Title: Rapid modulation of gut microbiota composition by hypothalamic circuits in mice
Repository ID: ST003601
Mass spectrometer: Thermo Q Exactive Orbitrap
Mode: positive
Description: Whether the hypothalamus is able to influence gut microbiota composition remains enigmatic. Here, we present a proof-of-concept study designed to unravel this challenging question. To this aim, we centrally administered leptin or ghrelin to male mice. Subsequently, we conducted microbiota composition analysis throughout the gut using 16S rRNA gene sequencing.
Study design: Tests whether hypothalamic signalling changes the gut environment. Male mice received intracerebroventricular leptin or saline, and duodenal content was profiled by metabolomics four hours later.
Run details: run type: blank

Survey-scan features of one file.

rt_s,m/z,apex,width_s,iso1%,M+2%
940,84.0574,3.9e5,38,-,-
940,96.0637,3.4e5,58,-,-
940,60.0447,2.1e5,70,-,-
940,223.9882,2.0e5,119,-,-
940,60.0810,1.7e5,54,-,-
940,124.1000,1.5e5,38,-,-
940,142.9385,1.3e5,74,-,-
940,89.0707,5.2e4,45,-,-
940,234.9467,3.1e4,35,-,-
940,257.9333,2.3e4,48,-,-
940,265.8715,2.2e4,26,-,-
940,200.9722,1.9e4,70,-,-
940,243.8898,1.8e4,64,-,-
940,152.0818,1.8e4,350,-,-
940,171.9929,1.7e4,38,-,-
940,261.9076,1.6e4,42,-,-
940,221.9937,1.6e4,26,-,-
940,277.9098,1.5e4,38,-,-
940,262.8876,1.5e4,29,-,-
940,267.9964,1.4e4,42,-,-
940,139.1229,1.4e4,16,-,-
940,121.0589,1.4e4,38,-,-
940,182.9615,1.4e4,32,-,-
940,160.0967,1.3e4,38,-,-
940,123.0982,1.3e4,51,-,-
940,169.0971,1.2e4,51,-,-
940,183.9819,1.2e4,45,-,-
940,196.1180,1.1e4,22,-,-
940,182.1540,1.1e4,32,-,-
940,80.0260,1.0e4,38,-,-
943,74.0601,2.8e5,35,-,-
943,82.0526,6.4e4,38,-,-
943,83.0735,3.3e4,32,-,-
943,100.0722,2.1e4,87,-,-
943,233.9125,2.1e4,48,-,-
943,313.9281,2.0e4,77,-,-
943,164.9672,1.9e4,29,-,-
943,259.9153,1.8e4,26,-,-
943,334.8748,1.8e4,32,-,-
943,100.0790,1.6e4,19,-,-
